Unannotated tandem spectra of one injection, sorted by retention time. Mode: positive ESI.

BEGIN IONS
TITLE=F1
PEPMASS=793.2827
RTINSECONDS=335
437.1935 100
438.1979 38
303.1226 10
439.1986 9
289.0216 5
380.0713 5
724.1194 4
288.0218 4
352.3369 3
449.1123 3
431.9438 3
269.1140 3
401.2375 3
169.0470 3
381.0720 3
404.7736 3
235.0531 3
177.0251 3
310.0166 3
395.0699 3
416.8311 3
435.1722 3
END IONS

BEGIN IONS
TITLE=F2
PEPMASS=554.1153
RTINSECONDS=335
385.0244 100
413.0583 68
234.9859 57
273.0377 54
258.9624 49
449.0687 46
223.0443 46
367.0559 46
274.0548 45
351.0640 44
360.0320 43
504.5995 43
166.0724 42
327.0733 42
359.0326 42
353.9976 40
269.0009 39
311.0312 39
349.0020 39
490.9494 39
494.0236 39
387.1034 39
END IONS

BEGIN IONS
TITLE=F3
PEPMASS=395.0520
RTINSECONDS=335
349.0147 100
294.9656 83
258.9583 60
301.0480 55
312.9975 53
164.9866 45
221.9844 43
258.7907 43
321.0041 43
207.0381 41
305.0028 41
323.0074 40
221.0335 39
293.0043 39
276.1445 39
119.9680 38
239.9947 37
269.0065 37
358.0158 37
277.9765 36
313.9822 36
347.0517 36
END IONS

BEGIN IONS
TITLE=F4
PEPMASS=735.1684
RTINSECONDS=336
288.0246 100
379.0798 62
289.0280 17
380.0822 14
333.0381 14
334.0406 7
241.9798 5
290.0276 5
381.0845 4
216.0029 4
349.0031 4
213.9854 3
242.9866 3
306.0492 3
276.9743 3
214.9939 2
351.0240 2
502.0399 2
351.0483 2
561.0568 2
230.9875 2
605.0619 2
END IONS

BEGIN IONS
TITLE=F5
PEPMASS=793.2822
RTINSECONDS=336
437.1937 100
438.1965 58
439.2095 42
379.0784 39
281.1912 34
380.1021 32
687.9955 31
300.1093 30
357.1425 29
217.0424 27
426.0897 27
288.0309 27
296.0476 27
332.6908 27
402.2347 27
402.0570 26
121.1020 26
598.3976 26
303.1235 25
305.0011 25
151.0778 24
393.0508 24
END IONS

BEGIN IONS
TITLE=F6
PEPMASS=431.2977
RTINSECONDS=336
431.2984 100
427.9199 21
380.9061 20
275.8666 17
139.1103 16
117.0731 15
134.0675 15
387.1542 15
107.0816 15
133.0646 14
164.9252 14
133.8671 13
254.9753 13
357.2553 12
236.9303 10
96.9586 10
426.2910 5
402.8336 4
329.1173 3
END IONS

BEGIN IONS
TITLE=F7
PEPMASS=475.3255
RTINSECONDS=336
475.3195 100
223.0293 24
285.1232 23
194.0904 23
130.0807 21
308.2737 19
215.1286 18
351.0750 18
389.6725 18
204.1726 17
273.1461 15
334.9745 10
459.2197 10
END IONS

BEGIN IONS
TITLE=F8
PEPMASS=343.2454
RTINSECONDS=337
343.2452 100
221.9784 23
274.2690 22
314.1938 22
178.9928 21
157.9610 20
125.0927 18
206.0283 18
341.0195 18
273.0869 17
152.9975 15
118.1178 14
255.2297 11
341.2658 11
157.9785 9
182.9905 7
END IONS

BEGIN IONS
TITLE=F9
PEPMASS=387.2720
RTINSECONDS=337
387.2708 100
258.1096 46
257.1072 35
246.0793 34
136.0893 21
231.0484 21
276.1378 21
256.0945 20
203.7861 20
339.3895 20
259.1333 19
170.0536 19
230.0968 18
276.1147 18
343.3758 17
275.1141 17
217.0890 16
259.9285 16
105.0645 16
137.0965 15
134.0675 15
98.9679 14
END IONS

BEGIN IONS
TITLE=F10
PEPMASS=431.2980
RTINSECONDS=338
431.3035 100
133.0632 95
361.1143 53
110.9740 51
209.9723 46
176.1152 44
225.0522 43
227.0842 39
320.2057 39
299.8439 37
305.0915 36
150.0795 32
124.9899 29
325.0283 27
259.0500 25
427.0476 25
424.8500 21
365.1308 17
END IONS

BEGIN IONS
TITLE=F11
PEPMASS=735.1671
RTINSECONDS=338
331.6824 100
264.1395 96
379.0693 87
175.1103 85
289.0298 79
282.9463 77
343.1288 77
336.0428 75
437.1883 75
438.2042 73
217.0948 71
272.2259 71
314.2502 69
424.9936 67
328.9621 62
531.7769 60
626.4565 60
395.8020 58
423.2203 58
661.4698 58
321.1324 56
435.9281 54
END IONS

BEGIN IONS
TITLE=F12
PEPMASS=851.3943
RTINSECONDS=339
437.1934 100
438.1955 65
435.1764 32
415.7387 32
107.9753 29
680.7222 27
157.8785 25
162.9935 23
419.2239 23
411.1131 22
387.9106 21
781.8204 21
288.9167 20
631.9084 20
392.2267 19
163.2121 19
667.1797 19
701.2515 19
313.2386 18
372.1700 18
657.7947 17
265.1562 17
END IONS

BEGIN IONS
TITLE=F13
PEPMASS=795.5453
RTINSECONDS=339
795.5409 100
189.1260 15
238.1176 15
323.1687 15
439.1714 14
623.8292 13
630.0535 13
409.9477 13
203.9652 12
373.1689 12
227.1982 11
357.1389 11
437.2019 10
532.8148 10
407.1838 10
530.2962 10
644.1398 10
793.0688 10
448.2355 9
567.1647 8
753.4172 8
431.0260 8
END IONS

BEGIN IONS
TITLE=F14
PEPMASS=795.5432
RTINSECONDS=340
795.5366 100
517.8430 11
758.5334 10
661.5260 9
585.2615 9
410.1409 9
385.1399 8
437.1964 8
476.8299 8
323.1471 7
660.7993 7
793.2421 7
744.8098 7
196.9765 7
533.5682 7
531.8409 7
778.5122 7
695.6859 6
785.3355 6
357.2591 6
693.4199 6
379.9974 6
END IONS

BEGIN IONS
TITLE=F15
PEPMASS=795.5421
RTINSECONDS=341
795.5436 100
793.4057 8
220.1291 7
552.0658 7
339.1699 7
382.8627 7
687.0727 7
404.7700 7
102.0649 6
361.2433 6
395.2285 6
594.8446 6
226.9554 6
565.1288 6
248.1037 6
256.9403 6
340.8545 6
374.0002 6
448.2780 6
704.8670 6
276.9755 6
776.6873 6
END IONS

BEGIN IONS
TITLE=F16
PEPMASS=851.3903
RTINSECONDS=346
437.1924 100
438.1929 31
240.7878 15
601.3521 14
833.6223 13
228.1863 12
311.1362 12
732.4719 12
406.2968 10
447.0985 10
590.8317 10
391.2262 10
430.0968 10
454.0567 10
369.1734 10
439.2089 10
436.2109 9
246.2167 9
329.2222 9
438.3002 9
823.0364 9
405.2624 8
END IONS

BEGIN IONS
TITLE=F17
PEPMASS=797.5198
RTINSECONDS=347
795.5424 100
549.1047 68
95.9169 61
438.1795 60
123.1168 56
288.9101 49
233.1104 46
432.1054 46
496.9036 46
603.3502 44
515.0618 43
564.7549 43
213.9743 41
408.3174 41
332.0017 39
414.8506 39
795.7955 38
370.0996 37
605.1996 37
295.0966 35
221.1816 34
301.1345 34
END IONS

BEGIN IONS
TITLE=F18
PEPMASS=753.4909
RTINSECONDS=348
753.4941 100
218.1726 17
618.7048 17
197.9668 16
261.9478 15
358.8525 15
233.1833 14
266.9679 14
322.7397 14
695.4976 13
337.1129 13
117.9557 12
410.9438 12
278.8900 12
310.1605 12
400.9069 11
435.8079 11
495.1748 11
261.9124 10
571.7197 10
495.2456 10
719.2382 10
END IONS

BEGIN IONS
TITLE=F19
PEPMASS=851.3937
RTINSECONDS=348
437.1956 100
401.2298 50
808.0066 50
695.9858 40
402.4267 36
431.8572 35
438.1780 35
792.4415 35
274.9255 34
584.3428 34
696.8157 33
181.0224 32
435.0770 32
552.3182 32
175.1131 30
245.0751 30
438.2148 30
435.1891 29
715.2299 29
386.1879 28
442.9084 28
763.3987 28
END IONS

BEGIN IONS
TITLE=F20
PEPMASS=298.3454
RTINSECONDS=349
298.3433 100
158.1949 22
283.7600 15
187.2312 11
206.9118 10
207.0521 10
186.2228 9
107.9669 8
184.2065 8
204.9268 8
295.7734 7
164.8816 6
256.1301 3
END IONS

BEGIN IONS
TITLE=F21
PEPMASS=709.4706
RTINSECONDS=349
709.4692 100
320.8253 11
280.8840 11
129.1176 10
117.0687 10
217.8460 10
468.7971 10
266.8471 9
307.1492 9
437.1906 8
578.0273 8
662.5035 8
327.2384 8
316.7426 8
707.9018 8
394.7925 7
147.1072 7
654.3016 7
667.4409 7
678.0391 7
681.1522 7
464.8623 7
END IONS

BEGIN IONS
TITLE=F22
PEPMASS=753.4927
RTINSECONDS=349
753.5022 100
337.1030 44
392.8058 41
483.2615 36
281.2010 35
115.8380 34
425.2229 34
634.7775 34
157.1563 33
433.0939 33
709.3800 33
301.0614 33
329.9805 30
496.8272 30
642.8665 30
741.7433 30
440.1181 29
710.4061 29
481.1855 28
519.1250 28
546.2809 28
711.3640 27
END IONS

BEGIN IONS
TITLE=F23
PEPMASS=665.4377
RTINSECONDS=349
665.4379 100
237.9207 11
131.0494 10
324.8736 10
292.8608 8
358.1434 8
438.2090 8
368.2518 8
423.2115 8
341.2249 7
172.0082 7
359.2441 7
161.0172 7
133.0690 7
424.2097 7
663.0825 7
259.1651 6
661.9964 6
211.8277 6
277.1571 6
317.1533 6
320.1911 6
END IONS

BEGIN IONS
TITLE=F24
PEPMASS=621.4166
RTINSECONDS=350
621.4190 100
514.2571 6
508.2581 6
135.0070 5
169.8484 5
409.2583 5
155.0624 4
220.9326 4
565.1370 4
446.0043 4
259.1779 4
248.9127 4
614.2955 4
95.0493 4
376.8184 4
488.7990 4
375.7566 4
383.2631 4
351.2500 4
402.2383 4
412.8214 4
370.8574 3
END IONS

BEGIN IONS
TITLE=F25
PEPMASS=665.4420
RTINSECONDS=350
665.4434 100
578.3815 13
354.8664 11
376.0074 11
663.6413 11
536.0947 11
158.9579 11
186.1458 11
331.2073 11
331.1638 10
370.1487 10
448.7786 10
642.0947 10
538.0874 10
411.2033 9
448.8250 9
623.7239 9
121.0603 8
293.1879 8
602.2349 8
401.8392 8
466.9072 8
END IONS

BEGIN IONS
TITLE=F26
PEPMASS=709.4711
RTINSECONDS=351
707.4473 100
709.4678 90
645.8474 66
149.0934 60
277.1372 58
429.1391 47
235.9569 45
595.1104 41
132.0950 39
380.1833 39
479.2054 39
343.1653 38
593.1504 37
411.2013 36
311.1913 35
322.1887 35
397.1847 35
441.2295 35
641.0209 35
661.4282 35
663.8207 35
253.1763 34
END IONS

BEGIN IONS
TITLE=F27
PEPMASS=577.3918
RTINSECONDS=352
577.3920 100
241.1463 10
274.0056 10
120.0945 9
481.9595 8
292.0921 8
456.4733 8
488.2677 8
220.9271 7
428.6948 7
570.3643 7
513.2385 7
156.9147 7
238.1207 6
260.7316 6
289.1538 6
375.2020 6
385.2185 6
570.9253 6
380.0249 5
471.8281 5
562.5624 5
END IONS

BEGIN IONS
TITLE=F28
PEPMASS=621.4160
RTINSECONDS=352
621.4111 100
456.7370 34
601.4207 32
117.0668 31
107.9629 28
402.2631 28
293.9046 27
541.3900 27
107.0858 26
577.1531 26
295.1822 26
325.0645 26
439.2050 24
437.3342 24
281.9898 23
326.0161 23
397.8125 23
423.2191 23
557.1513 22
611.0895 22
431.2577 22
238.1238 21
END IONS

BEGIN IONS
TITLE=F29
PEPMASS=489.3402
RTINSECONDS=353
489.3390 100
368.2833 8
159.1215 7
454.2226 7
381.1314 6
133.0946 6
487.3888 6
131.0862 6
260.0990 6
256.7905 6
434.1063 5
298.8973 5
109.0660 5
289.9362 5
420.7043 5
158.9633 5
405.4311 5
422.1350 5
484.3091 5
251.7633 5
269.9879 5
424.4445 5
END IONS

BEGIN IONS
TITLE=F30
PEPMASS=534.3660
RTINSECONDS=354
534.3724 100
95.0165 39
174.0901 34
213.1803 34
422.7936 34
263.1283 30
341.0346 30
403.1420 29
117.0690 28
295.8769 28
293.1467 27
403.3338 27
488.1360 24
357.1639 23
369.2197 23
115.0598 22
283.2681 22
293.1205 20
310.1992 20
500.5175 20
488.3427 20
426.1643 19
END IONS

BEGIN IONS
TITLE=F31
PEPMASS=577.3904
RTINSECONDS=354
577.3896 100
165.1351 50
131.0589 48
215.1085 42
107.9754 41
358.1443 41
102.9961 40
193.0550 39
371.1574 38
407.2606 35
546.7802 33
557.7766 33
126.9604 31
231.9451 31
286.8975 31
417.4616 30
446.7623 28
273.1366 28
347.4008 28
150.9612 27
326.1888 27
355.7903 27
END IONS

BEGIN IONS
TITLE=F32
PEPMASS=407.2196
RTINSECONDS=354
259.1670 100
260.1726 24
133.1071 12
135.1182 12
260.0442 12
296.0821 12
144.0887 11
162.0547 11
191.0001 11
107.0825 11
225.9161 11
275.1301 11
145.1022 11
183.0794 11
236.1683 11
293.1305 10
161.1312 10
359.2409 10
191.1817 10
261.1748 10
120.0880 9
172.0398 9
END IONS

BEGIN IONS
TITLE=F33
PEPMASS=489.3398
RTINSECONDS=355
489.3387 100
259.1667 24
193.0300 23
275.1103 23
146.1122 22
293.1612 22
101.9503 16
293.1066 16
258.9605 16
331.2079 16
209.0189 15
407.2161 15
291.0963 15
167.0742 14
358.3587 14
350.9374 13
401.1577 13
205.0896 13
207.1498 13
320.1133 13
412.2036 13
220.1674 13
END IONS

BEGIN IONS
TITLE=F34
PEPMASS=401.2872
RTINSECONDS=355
401.2893 100
283.2634 44
131.0532 19
133.0876 13
159.1163 12
220.1704 11
109.1045 10
275.1334 10
217.1126 9
107.0878 9
284.2530 9
157.8935 9
284.2740 9
145.0987 8
111.0810 8
176.1101 8
273.1200 8
103.0566 7
174.0769 7
170.2095 7
297.6974 7
370.9232 7
END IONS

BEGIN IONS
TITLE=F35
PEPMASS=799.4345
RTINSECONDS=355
259.1674 100
411.2138 97
407.2202 46
412.2163 31
413.2125 31
408.2289 29
260.1735 19
796.5662 16
281.1748 13
163.1613 13
267.0654 12
386.9313 11
419.2525 11
349.3657 11
220.9359 11
358.8751 10
477.9305 10
132.9958 9
261.1732 9
158.9682 9
201.1608 9
368.1150 9
END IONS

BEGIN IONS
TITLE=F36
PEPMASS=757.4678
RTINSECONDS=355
757.4696 100
435.2346 18
416.9369 16
199.0970 14
227.2103 14
257.1732 14
392.1913 13
645.3074 13
229.0862 13
750.9992 13
171.0648 13
385.1676 12
484.5058 12
503.2995 12
635.9476 12
290.9093 11
318.1932 11
360.1620 11
424.8215 11
446.9807 11
387.9140 10
489.2973 10
END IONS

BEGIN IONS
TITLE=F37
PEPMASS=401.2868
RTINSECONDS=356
401.2874 100
283.2650 13
131.0492 11
95.8679 11
103.0523 10
396.9901 10
119.0191 10
174.9415 10
147.1192 9
322.0848 9
161.1257 8
181.1210 8
284.2687 8
308.0916 8
383.2589 7
127.0790 7
132.0515 7
342.1187 7
260.1110 7
293.1707 7
296.2903 7
260.9720 6
END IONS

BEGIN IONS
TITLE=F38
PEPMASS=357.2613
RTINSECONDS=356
357.2608 100
263.0855 29
119.0886 23
121.0953 20
173.9268 20
247.0852 17
207.1694 15
289.0718 15
274.3015 15
204.2548 9
201.9431 8
293.0582 8
343.3383 7
END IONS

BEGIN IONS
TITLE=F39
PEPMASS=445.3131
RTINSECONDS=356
445.3107 100
179.2109 34
107.9751 29
236.1677 28
443.2760 26
443.4520 26
123.1143 25
305.2057 25
365.1453 25
110.9717 24
159.1084 23
401.1211 22
202.9002 21
101.9460 20
167.1691 20
249.0004 20
272.9483 20
128.9502 19
366.1386 18
206.0136 16
END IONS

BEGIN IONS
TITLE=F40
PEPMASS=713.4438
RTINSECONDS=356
713.4447 100
411.2139 20
259.1577 19
568.7999 14
403.1606 13
246.1038 12
260.1720 12
495.7321 12
212.2160 12
412.2091 11
368.1828 11
199.0924 11
214.1077 11
559.2800 11
424.1971 10
507.7419 10
135.0022 10
217.8929 10
323.2231 10
340.2291 10
407.1629 10
169.0840 9
END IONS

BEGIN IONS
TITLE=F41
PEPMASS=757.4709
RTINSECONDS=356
757.4646 100
137.0916 37
680.7259 32
101.0117 29
517.0951 29
156.9442 28
691.3920 28
459.2744 27
447.9101 26
435.2253 26
304.8685 25
341.1475 25
307.1804 24
374.1685 23
502.9009 23
147.0033 23
337.8835 23
376.2349 23
453.1782 23
480.7748 23
266.0152 22
713.3821 22
END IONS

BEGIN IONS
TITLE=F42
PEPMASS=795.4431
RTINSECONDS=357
407.1828 100
408.1900 57
409.2031 20
411.2072 19
408.2211 16
125.0920 13
497.2501 13
259.1605 12
346.1580 12
393.9306 12
401.8270 11
347.8821 10
353.2293 10
401.2008 10
401.2606 10
409.1654 10
373.9221 9
729.3439 9
253.1856 9
423.1484 9
354.2515 9
412.2187 9
END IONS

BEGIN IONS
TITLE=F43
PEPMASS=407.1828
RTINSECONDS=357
407.1840 100
284.2695 54
160.1242 47
196.0804 46
97.9644 45
219.1225 41
252.0340 40
105.0714 39
131.0811 39
119.0842 38
223.0199 38
252.8657 36
378.6708 34
134.0626 33
246.0911 32
259.1644 32
278.0355 31
297.1575 31
260.1724 29
145.0958 28
319.7990 28
133.0666 25
END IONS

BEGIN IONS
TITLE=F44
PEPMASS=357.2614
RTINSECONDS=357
357.2616 100
239.1376 32
166.0950 30
240.8952 27
135.0785 27
95.0472 26
297.3566 23
207.0318 22
141.0275 21
164.9836 20
186.0315 20
277.0441 18
340.2656 9
197.0599 5
END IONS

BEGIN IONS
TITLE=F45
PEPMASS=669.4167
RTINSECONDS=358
669.4168 100
287.1459 8
139.0091 8
324.1776 8
341.2281 7
243.1129 7
372.1651 7
155.0657 7
445.8019 6
598.3427 6
186.0858 6
170.7885 6
228.1376 6
274.8355 6
419.2675 6
435.2084 6
441.8437 6
597.3402 6
128.0432 6
272.1956 6
361.1172 6
95.0491 6
END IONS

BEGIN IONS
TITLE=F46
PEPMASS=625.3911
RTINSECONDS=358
625.3923 100
155.0682 11
171.0583 10
429.1509 6
169.0813 5
243.1463 5
156.0701 5
258.1468 5
287.9289 5
215.0914 5
391.1857 5
424.8899 5
506.9750 5
553.2977 5
623.4199 5
567.2977 4
362.9008 4
502.5659 4
539.8749 4
241.1084 4
228.1526 4
555.9333 4
END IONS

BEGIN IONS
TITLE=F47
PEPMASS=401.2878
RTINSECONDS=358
284.2608 100
401.2929 87
283.2567 77
246.0568 65
133.0655 63
238.0493 59
155.0845 57
208.9953 57
159.1133 54
162.1327 54
137.1288 47
271.1262 47
157.1212 45
160.1167 45
341.8608 45
103.0542 43
111.1163 43
239.0180 43
134.0626 41
236.9911 41
311.3068 39
257.0958 38
END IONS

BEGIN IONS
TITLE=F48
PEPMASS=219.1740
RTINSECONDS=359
119.0838 100
161.1311 77
125.1099 64
117.0696 58
104.0651 51
134.1042 51
105.0627 49
131.0874 48
142.0767 48
144.0980 47
160.1244 47
171.1114 44
115.0531 42
133.0989 41
128.0546 40
127.0117 37
145.0936 34
143.1034 30
121.1019 16
119.1561 12
149.0934 12
105.1236 10
END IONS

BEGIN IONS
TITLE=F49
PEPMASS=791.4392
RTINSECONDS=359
407.2202 100
259.1664 39
408.2227 32
260.1712 7
409.2259 5
159.1156 2
133.0680 2
406.2086 2
405.2025 2
171.0389 2
411.2050 2
257.1519 1
201.1659 1
262.1816 1
END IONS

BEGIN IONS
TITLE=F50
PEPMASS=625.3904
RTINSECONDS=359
625.3904 100
553.2974 18
193.0278 11
606.1487 9
199.0938 9
418.1563 8
371.1526 8
623.4257 8
329.8504 8
241.0717 8
142.0614 8
399.0353 8
407.2278 8
154.0578 7
374.9237 7
565.1323 7
192.0934 7
200.1089 7
375.2033 7
159.1123 7
341.3095 7
432.8331 7
END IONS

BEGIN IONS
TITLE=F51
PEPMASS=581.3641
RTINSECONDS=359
581.3658 100
139.0656 12
142.0646 10
563.5200 9
554.2881 8
489.7280 8
325.1679 8
271.1526 8
421.2225 8
127.0399 7
140.0579 7
143.0844 7
243.1156 7
171.0560 7
213.0985 7
112.0500 7
200.1089 7
400.4082 7
124.0813 7
199.1022 7
250.0885 6
331.1856 6
END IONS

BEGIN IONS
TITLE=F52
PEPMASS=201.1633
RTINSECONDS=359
145.0972 100
142.0814 90
115.0545 76
130.0806 72
128.0658 66
142.0530 62
144.0765 61
131.0830 54
119.0800 51
141.0702 49
129.0701 48
146.1047 46
159.1213 44
105.0726 42
155.0525 41
185.1180 37
117.0730 33
END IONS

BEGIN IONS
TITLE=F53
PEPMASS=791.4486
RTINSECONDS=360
407.2204 100
259.1671 33
408.2230 25
260.1695 7
409.2302 5
405.2025 3
171.0413 3
159.1174 2
406.2046 2
257.1519 2
423.1846 2
261.1747 2
410.2345 1
119.0875 1
171.1166 1
133.0614 1
407.7860 1
201.1661 1
361.1798 1
411.2189 1
END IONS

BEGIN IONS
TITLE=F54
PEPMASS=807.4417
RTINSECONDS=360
259.1665 100
423.2149 99
424.2183 34
407.2179 27
260.1687 21
427.2123 18
187.0386 14
408.2220 7
420.1570 6
161.1334 5
261.1664 5
409.2355 5
410.2332 5
357.1421 4
187.1546 4
207.1781 4
160.0614 4
208.8344 4
216.0635 4
405.2069 4
396.9745 3
240.7442 3
END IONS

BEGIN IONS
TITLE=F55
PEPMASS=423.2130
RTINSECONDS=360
164.0709 100
259.1653 68
162.1025 44
95.0861 43
227.1919 43
117.0683 41
118.0675 41
227.0449 39
179.0272 39
260.1589 39
120.0790 38
144.0478 38
97.0682 36
207.1380 36
131.0848 35
153.0909 35
119.0888 34
159.1169 32
177.1175 32
161.1259 31
145.0960 30
186.0154 30
END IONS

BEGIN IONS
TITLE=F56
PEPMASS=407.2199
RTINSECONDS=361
259.1654 100
133.0613 51
105.0767 35
134.0652 33
282.9830 31
128.0615 31
117.0688 28
143.0821 27
157.1066 27
165.0965 27
171.0465 26
224.0739 26
108.1014 25
115.0468 25
122.0633 25
105.0625 25
95.0834 24
105.0910 24
223.1453 24
405.2101 24
188.0107 23
111.0788 23
END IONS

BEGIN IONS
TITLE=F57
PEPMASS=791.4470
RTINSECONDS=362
405.2063 100
407.2193 56
259.1674 51
406.2083 28
409.2252 23
408.2300 22
361.1813 20
493.2054 19
339.9286 19
362.1816 18
119.0541 17
773.6441 17
408.1843 16
439.2130 15
134.0675 15
260.1660 14
619.3430 14
136.1450 14
312.7419 14
406.1513 14
592.8311 14
231.0453 13
END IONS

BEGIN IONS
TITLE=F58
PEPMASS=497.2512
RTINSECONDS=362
161.1008 100
353.2330 93
127.0761 88
217.1602 87
375.2136 79
125.0952 76
354.2380 76
235.1750 73
107.0839 73
161.1311 70
105.0740 68
189.1622 66
151.1010 61
376.2278 61
123.1192 49
95.0852 42
177.1389 42
355.2418 42
146.1087 41
127.9106 40
149.1332 39
192.1515 39
END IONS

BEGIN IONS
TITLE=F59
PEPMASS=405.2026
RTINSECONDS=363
133.0640 100
257.1490 49
293.1356 37
115.0405 35
287.0287 33
294.1399 31
101.0539 30
259.1622 30
144.1006 29
131.0815 27
144.8278 26
95.0863 23
401.1737 23
145.0986 23
105.0686 22
388.1379 20
194.2125 20
349.1945 20
END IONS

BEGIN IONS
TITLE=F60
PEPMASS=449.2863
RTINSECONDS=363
449.2850 100
405.1542 48
384.1811 44
401.1757 43
369.1534 42
419.2048 40
111.0390 39
233.0130 39
409.0294 38
208.0014 37
236.9917 37
365.1498 37
437.1841 37
291.0248 36
419.1785 35
299.0794 34
141.9488 33
389.2092 33
305.0916 32
371.1608 32
218.0990 31
278.1392 30
END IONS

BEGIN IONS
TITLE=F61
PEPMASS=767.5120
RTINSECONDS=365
767.5093 100
247.9782 28
647.0831 28
100.0998 27
324.8777 27
371.1732 25
383.3299 25
657.0394 25
765.4146 25
288.9235 24
372.1623 24
417.0140 22
431.8322 22
613.1278 21
109.0430 20
290.1597 20
373.1651 20
597.8917 20
421.2287 19
358.1514 19
537.3682 19
540.0568 19
END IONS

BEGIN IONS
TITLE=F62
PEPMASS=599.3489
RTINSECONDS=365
505.3573 100
357.1458 77
376.1971 55
358.1552 46
246.0824 45
238.9014 44
128.9550 43
366.9244 43
372.1683 43
574.3542 43
413.2437 42
225.1180 39
352.9087 38
360.1543 37
552.3479 37
371.1723 36
394.3344 36
124.1170 35
405.8596 33
506.3572 32
365.2401 31
131.0496 30
END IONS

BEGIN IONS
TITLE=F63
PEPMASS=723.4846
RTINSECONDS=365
723.4859 100
494.0945 15
135.0002 12
551.1212 11
278.8998 11
498.0442 10
420.1943 10
637.3787 10
375.2249 9
682.2549 9
386.8764 9
394.8682 9
392.3292 9
721.3427 9
209.1915 9
374.1654 9
371.1655 8
558.2509 8
618.6649 8
370.9461 8
423.2230 8
208.2627 8
END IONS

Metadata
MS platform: maXis
Material: natural product library compound MLS000736760
Run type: standard
Method: Bruker maXis qTOF, positive ESI, C18 reversed phase LC-MS/MS
Project: NIH Natural Products Library
